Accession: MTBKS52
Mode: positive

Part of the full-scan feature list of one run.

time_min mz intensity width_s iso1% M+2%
12.19 140.960 8.3e0 4 - -
12.21 117.965 1.2e1 4 - -
12.22 140.999 1.8e1 8 - -
12.22 598.273 5.1e0 4 - -
12.22 446.314 5.1e0 3 - -
12.23 158.004 1.1e1 4 - -
12.24 241.888 1.9e1 5 - -
12.24 102.011 5.1e0 6 - -
12.24 497.343 3.1e1 3 - -
12.24 141.991 2.1e1 7 - -
12.24 100.018 1.0e1 3 - -
12.24 261.223 8.2e0 4 - -
12.24 139.028 3.0e0 6 - -
12.24 410.811 2.0e0 5 - -
12.26 101.013 8.1e0 4 - -
12.26 163.991 5.1e0 4 - -
12.26 399.244 2.0e0 6 - -
12.27 110.521 9.1e0 4 - -
12.28 117.969 1.1e1 6 - -
12.28 159.971 1.0e1 6 - -
12.28 166.987 4.1e0 6 - -
12.28 204.133 2.0e0 5 - -
12.29 112.519 2.0e1 14 - -
12.29 579.295 1.3e1 7 - -
12.29 101.071 1.2e1 11 - -
12.30 101.511 9.1e0 2 - -
12.30 371.287 1.5e1 3 - -
12.30 597.321 8.1e0 3 - -
12.30 256.922 6.1e0 5 - -
12.31 241.891 1.6e1 4 - -
12.31 128.950 1.1e1 4 - -
12.32 243.888 1.7e1 5 - -
12.32 114.020 5.1e0 6 - -
12.32 306.900 5.1e0 5 - -
12.33 497.354 3.0e1 4 - -
12.33 186.972 2.9e1 6 - -
12.33 182.975 2.4e1 4 - -
12.33 110.967 7.8e0 6 - -
12.34 156.994 1.4e1 3 - -
12.34 125.969 6.1e0 4 - -
12.34 163.984 4.1e0 5 - -
12.35 291.876 5.1e0 3 - -
12.35 141.005 2.0e1 4 - -
12.35 145.957 1.5e1 5 - -
12.35 223.996 1.3e1 5 - -
12.35 187.965 5.1e0 5 - -
12.36 165.992 1.5e1 5 - -
12.36 114.015 6.8e0 4 - -
12.37 138.976 9.1e0 5 - -
12.37 155.003 5.9e0 3 - -
12.37 100.954 4.1e0 6 - -
12.37 102.039 3.0e0 5 - -
12.39 130.969 1.5e1 4 - -
12.39 380.342 8.1e0 6 - -
12.40 556.437 5.1e0 6 - -
12.40 102.011 3.0e0 2 - -
12.41 182.970 2.7e1 4 - -
12.41 213.897 5.1e0 7 - -
12.41 147.975 3.0e0 6 - -
12.41 116.973 5.1e0 4 - -
12.42 143.961 3.5e1 10 - -
12.42 102.128 5.7e0 5 - -
12.42 142.955 3.3e0 4 - -
12.42 263.884 3.0e0 3 - -
12.43 101.511 8.7e0 5 - -
12.43 301.144 6.1e0 3 - -
12.46 186.972 3.4e1 8 - -
12.46 149.028 2.2e1 3 - -
12.46 110.523 7.1e0 4 - -
12.46 110.978 4.7e0 4 - -
12.46 263.884 3.0e0 3 - -
12.46 512.430 1.4e1 6 - -
12.46 205.087 8.1e0 4 - -
12.46 459.322 2.0e0 5 - -
12.47 112.960 1.1e1 8 - -
12.47 101.508 9.1e0 6 - -
12.47 111.867 7.1e0 3 - -
12.47 109.517 4.1e0 5 - -
12.48 141.002 2.2e1 9 - -
12.48 112.067 2.0e0 3 - -
12.49 149.024 1.9e1 4 - -
12.49 165.982 1.3e1 4 - -
12.49 103.971 2.0e0 6 - -
12.50 112.521 2.3e1 15 - -
12.50 117.965 1.0e1 10 - -
12.51 143.965 2.9e1 7 - -
12.51 112.518 2.1e1 5 - -
12.51 154.970 1.5e1 6 - -
12.52 143.001 7.1e0 4 - -
12.53 100.016 1.8e1 2 - -
12.53 101.072 1.3e1 2 - -
12.53 196.001 6.1e0 4 - -
12.53 111.892 4.1e0 3 - -
12.54 522.362 3.0e1 9 - -
12.54 159.966 7.6e0 6 - -
12.54 100.972 3.2e0 7 - -
12.55 101.510 6.1e0 6 - -
12.56 111.525 3.8e1 6 - -
12.56 204.970 4.1e0 5 - -
12.56 111.854 3.0e0 5 - -
12.56 269.913 2.0e0 3 - -
12.57 114.017 8.1e0 8 - -
12.57 100.959 7.7e0 5 - -
12.57 256.922 5.1e0 6 - -
12.57 131.528 2.0e0 6 - -
12.57 144.986 1.4e1 5 - -
12.58 243.889 2.0e1 8 - -
12.58 125.968 1.0e1 8 - -
12.59 117.968 1.1e1 6 - -
12.59 279.160 9.1e0 4 - -
12.59 102.132 9.1e0 5 - -
12.60 513.432 6.1e0 7 - -
12.61 495.388 5.1e0 3 - -
12.61 103.968 3.0e0 5 - -
12.61 415.274 3.0e0 5 - -
12.62 143.961 2.8e1 4 - -
12.62 424.366 6.8e0 4 - -
12.62 109.022 4.1e0 5 - -
12.62 102.507 4.1e0 4 - -
12.63 158.004 1.4e1 4 - -
12.64 186.966 3.5e1 6 - -
12.64 140.997 1.9e1 4 - -
12.64 523.359 8.1e0 5 38 -
12.64 482.399 6.1e0 7 - -
12.64 113.514 5.1e0 4 - -
12.65 180.000 5.1e0 4 - -
12.66 149.030 2.5e1 4 - -
12.66 556.450 7.3e0 4 - -
12.66 113.514 5.1e0 4 - -
12.67 156.993 1.3e1 3 - -
12.67 111.985 8.3e0 7 - -
12.67 101.010 8.1e0 9 - -
12.67 112.661 2.0e0 3 - -
12.68 145.954 1.2e1 4 - -
12.68 115.971 2.6e1 5 - -
12.68 245.894 7.6e0 5 - -
12.68 436.380 3.0e0 5 - -
12.68 125.991 3.0e0 4 - -
12.69 276.053 4.1e0 3 - -
12.69 112.772 3.0e0 4 - -
12.71 241.892 2.0e1 2 - -
12.71 509.301 1.6e1 4 - -
12.72 468.392 2.0e1 7 - -
12.72 438.374 1.0e1 3 - -
12.72 100.080 3.0e0 4 - -
12.72 112.080 3.0e0 3 - -
12.73 146.992 6.1e0 4 - -
12.73 485.885 3.0e0 4 - -
12.74 141.988 2.3e1 4 - -
12.74 473.356 1.9e1 14 - -
12.74 165.985 1.8e1 3 - -
12.74 491.289 1.2e1 8 - -
12.74 385.300 1.7e1 5 - -
12.74 101.072 1.6e1 8 - -
12.74 244.875 2.0e0 4 - -
12.76 126.965 5.1e0 4 - -
12.78 182.969 2.6e1 4 - -
12.78 213.889 8.1e0 3 - -
12.79 128.959 1.5e1 8 - -
12.79 149.025 1.3e1 5 - -
12.79 335.266 7.1e0 3 - -
12.79 566.222 3.0e0 5 - -
12.79 146.956 3.0e0 4 - -
12.80 145.958 2.0e1 4 - -
12.80 100.014 1.8e1 39 - -
12.82 138.984 1.6e1 5 - -
12.82 350.328 2.0e0 5 - -
12.83 143.960 3.2e1 6 - -
12.85 141.991 2.2e1 4 - -
12.85 142.995 1.9e1 3 - -
12.86 182.963 2.1e1 4 - -
12.86 154.971 1.7e1 4 - -
12.86 114.015 8.1e0 3 - -
12.86 427.399 2.0e0 6 - -
12.88 169.980 6.1e0 7 - -
12.88 102.130 5.6e0 5 - -
12.89 140.999 2.4e1 5 - -
12.89 113.970 2.4e1 3 - -
12.89 101.013 6.9e0 6 - -
12.89 127.973 3.0e0 4 - -
12.90 146.981 7.1e0 4 - -
12.90 380.337 6.1e0 3 - -
12.90 108.964 7.1e0 9 - -
12.91 126.977 5.1e0 3 - -
12.91 341.274 5.1e0 4 - -
12.91 678.477 4.1e0 7 - -
12.92 114.020 8.4e0 5 - -
12.92 295.898 4.1e0 5 - -
12.92 927.274 3.0e0 4 - -
12.92 224.991 3.0e0 3 - -
12.93 115.967 2.9e1 9 - -
12.94 101.072 1.7e1 6 - -
12.94 140.946 5.1e0 5 - -
12.95 186.977 3.0e1 8 - -
12.95 303.894 4.1e0 4 - -
12.95 556.415 3.0e0 6 - -
12.96 137.972 1.5e1 4 - -
12.96 100.011 1.4e1 5 - -
12.96 165.990 1.5e1 7 - -
12.96 102.132 7.1e0 4 - -
12.97 117.956 8.3e0 3 - -
12.97 272.891 6.1e0 4 - -
12.97 246.875 5.1e0 4 - -
12.97 185.990 4.1e0 6 - -
12.97 163.973 4.1e0 4 - -
12.98 158.004 9.6e0 11 - -
12.98 101.014 9.1e0 5 - -
12.98 314.903 2.0e0 6 - -
12.99 144.983 1.3e1 5 - -
12.99 102.504 7.1e0 8 - -
12.99 100.960 5.1e0 3 - -
13.01 113.018 2.6e1 36 - -
13.01 394.363 6.1e0 4 - -
13.01 149.023 6.1e0 6 - -
13.01 151.955 3.0e0 4 - -
13.03 182.968 2.8e1 8 - -
13.03 128.958 1.1e1 4 - -
13.04 113.967 2.8e1 10 - -
13.04 109.519 3.0e0 3 - -
13.05 158.966 2.7e1 11 - -
13.06 285.914 4.1e0 3 - -
13.06 146.977 5.1e0 5 - -
13.06 213.888 4.1e0 4 - -
13.06 202.996 3.0e0 4 - -
13.07 112.520 2.8e1 29 - -
13.08 223.990 1.7e1 2 - -
13.08 245.881 1.4e1 5 - -
13.09 141.000 3.6e1 10 - -
13.09 139.023 5.0e0 4 - -
13.10 115.971 2.5e1 5 - -
13.12 509.293 1.3e1 3 - -
13.12 472.862 3.0e0 4 - -
13.12 112.961 9.7e0 6 - -
13.12 422.814 2.0e0 4 - -
13.13 125.968 7.7e0 14 - -
13.14 101.507 9.1e0 11 - -
13.15 140.996 3.4e1 3 - -
13.15 142.995 1.3e1 6 - -
13.15 130.971 1.0e1 7 - -
13.16 117.960 1.3e1 6 - -
13.16 114.018 1.1e1 5 - -
13.16 306.892 3.0e0 4 - -
13.16 153.128 3.0e0 5 - -
13.17 110.975 5.1e0 3 - -
13.17 141.960 2.8e1 4 - -
13.18 128.954 1.4e1 5 - -
13.18 491.189 5.1e0 5 - -
13.18 151.986 3.0e0 5 - -
13.19 243.891 2.9e1 7 - -
13.20 154.969 1.2e1 4 - -
13.20 101.512 1.2e1 6 - -
13.20 155.964 3.0e0 4 - -
13.20 552.557 2.0e0 5 - -
13.21 161.977 6.1e0 4 - -
13.22 115.966 2.3e1 8 - -
13.22 102.096 3.0e0 7 - -
13.23 145.961 2.5e1 9 - -
13.23 126.974 4.1e0 4 - -
13.23 207.021 4.1e0 8 - -
13.23 511.453 3.0e0 5 - -
13.23 147.968 3.0e0 4 - -
13.23 116.979 3.0e0 4 - -
13.23 225.916 3.0e0 4 - -
13.24 144.985 1.1e1 5 - -
13.25 241.891 2.7e1 7 - -
13.25 117.968 1.0e1 4 - -
13.25 130.968 8.1e0 9 - -
13.27 223.990 1.9e1 5 - -
13.27 111.128 4.1e0 4 - -
13.27 483.426 3.0e0 5 - -
13.28 111.885 2.0e0 5 - -
13.28 128.953 1.1e1 5 - -
13.28 102.133 8.1e0 3 - -
13.28 149.970 5.5e0 3 - -
13.28 199.992 3.0e0 3 - -
13.29 114.526 2.0e0 4 - -
13.30 102.033 3.0e0 4 - -
13.31 158.972 2.9e1 4 - -
13.31 137.970 1.2e1 7 - -
13.31 536.199 9.1e0 4 - -
13.32 337.283 3.3e1 6 - -
13.32 243.890 2.8e1 8 - -
13.32 125.971 1.1e1 3 - -
13.32 108.967 5.1e0 5 - -
13.33 447.266 3.6e1 6 - -
13.33 142.993 1.5e1 4 - -
13.33 109.973 3.0e0 4 - -
13.34 271.090 8.6e0 3 - -
13.34 245.886 2.1e1 5 - -
13.34 541.211 1.3e1 4 - -
13.34 570.475 1.0e1 4 - -
13.34 140.475 6.1e0 5 - -
13.34 100.959 4.1e0 4 - -
13.34 146.973 3.0e0 3 - -
13.35 167.991 7.1e0 3 - -
13.35 260.905 4.1e0 4 - -
13.36 115.970 3.3e1 12 - -
13.36 102.508 5.1e0 4 - -
13.36 112.114 3.0e0 4 - -
13.37 483.275 2.4e1 7 - -
13.37 101.508 9.1e0 10 - -
13.38 487.354 2.1e1 3 - -
13.38 304.971 8.1e0 5 - -
13.39 579.204 7.1e0 4 - -
13.39 510.463 5.1e0 5 - -
13.39 246.891 3.0e0 5 - -
13.39 145.957 1.8e1 12 - -
13.39 128.951 1.1e1 4 - -
13.39 110.519 4.1e0 5 - -
13.39 457.272 3.0e0 5 - -
13.39 492.446 2.0e0 5 - -
13.40 538.215 6.0e0 4 - -
13.40 185.997 5.1e0 3 - -
13.42 241.892 2.6e1 18 - -
13.42 138.984 1.0e1 4 - -
13.42 111.116 6.1e0 6 - -
13.44 539.197 3.2e1 7 - -
13.44 113.017 2.9e1 41 - -
13.44 101.070 1.3e1 4 - -
13.44 540.214 8.1e0 8 - -
13.44 114.018 7.5e0 4 - -
13.44 100.954 7.5e0 4 - -
13.44 195.998 7.1e0 7 - -
13.45 505.262 2.5e1 5 - -
13.45 140.473 6.0e0 4 - -
13.45 565.208 5.1e0 2 - -
13.46 154.977 2.4e1 3 - -
13.46 144.987 1.4e1 4 - -
13.46 685.148 4.1e0 4 - -
13.47 158.967 2.5e1 8 - -
13.47 100.014 1.9e1 7 - -
13.47 541.189 1.7e1 4 - -
13.47 114.014 1.1e1 4 - -
13.47 124.958 7.1e0 5 - -
13.47 105.958 3.0e0 3 - -
13.47 131.532 3.0e0 12 - -
13.48 284.916 1.6e1 7 - -
13.49 149.031 7.5e0 4 - -
13.49 130.965 6.1e0 7 - -
13.49 102.091 4.2e0 4 - -
13.50 115.965 2.0e1 4 - -
13.50 126.969 6.1e0 4 - -
13.50 110.020 2.8e1 18 - -
13.50 113.970 2.1e1 4 - -
13.50 112.964 8.1e0 4 - -
13.50 258.926 5.1e0 5 - -
13.50 291.113 4.1e0 6 - -
13.51 483.284 2.6e1 6 - -
13.51 300.984 9.1e0 3 - -
13.51 110.523 4.4e0 4 - -
13.53 244.896 9.1e0 3 - -
13.54 117.964 1.4e1 5 - -
13.54 138.973 1.0e1 4 - -
13.54 139.026 3.0e0 6 - -
13.54 683.154 2.0e0 4 - -
13.55 186.977 3.0e1 7 - -
13.55 146.977 7.1e0 5 - -
13.55 751.527 5.1e0 5 - -
13.56 100.014 2.0e1 9 - -
13.56 167.991 5.1e0 3 - -
13.57 141.001 3.1e1 4 - -
13.57 270.601 5.1e0 4 - -
13.57 199.180 4.1e0 6 - -
13.58 102.035 5.1e0 10 - -
13.58 111.122 4.1e0 5 - -
13.58 263.234 4.1e0 4 - -
13.58 474.409 3.0e0 5 - -
13.59 245.891 1.8e1 5 - -
13.59 101.512 9.1e0 7 - -
13.59 110.934 3.0e0 5 - -
13.59 835.625 2.0e0 6 - -
13.60 539.188 2.7e1 3 - -
13.60 110.023 2.3e1 6 - -
13.61 182.970 3.5e1 5 - -
13.61 159.977 8.1e0 3 - -
13.61 141.466 4.1e0 6 - -
13.62 312.272 3.1e1 10 - -
13.62 391.285 6.2e0 5 - -
13.63 539.202 2.4e1 4 - -
13.63 223.992 2.3e1 12 - -
13.63 435.256 7.1e0 3 - -
13.64 540.193 9.1e0 4 - -
13.65 101.074 1.6e1 8 - -
13.65 223.998 1.6e1 4 - -
13.65 114.017 8.4e0 5 - -
13.65 790.582 7.1e0 5 - -
13.65 242.893 6.1e0 7 - -
13.65 273.177 6.1e0 6 - -
13.66 417.244 1.1e1 7 - -
13.66 103.960 3.0e0 4 - -
13.66 796.556 3.0e0 4 - -
13.67 542.206 5.1e0 4 - -
13.67 110.019 2.8e1 6 - -
13.67 158.966 1.8e1 7 - -
13.67 113.519 6.1e0 3 - -
13.68 142.994 1.4e1 8 - -
13.68 101.012 1.2e1 7 - -
13.70 186.978 2.8e1 4 - -
13.70 526.433 6.1e0 6 - -
13.72 113.967 2.0e1 9 - -
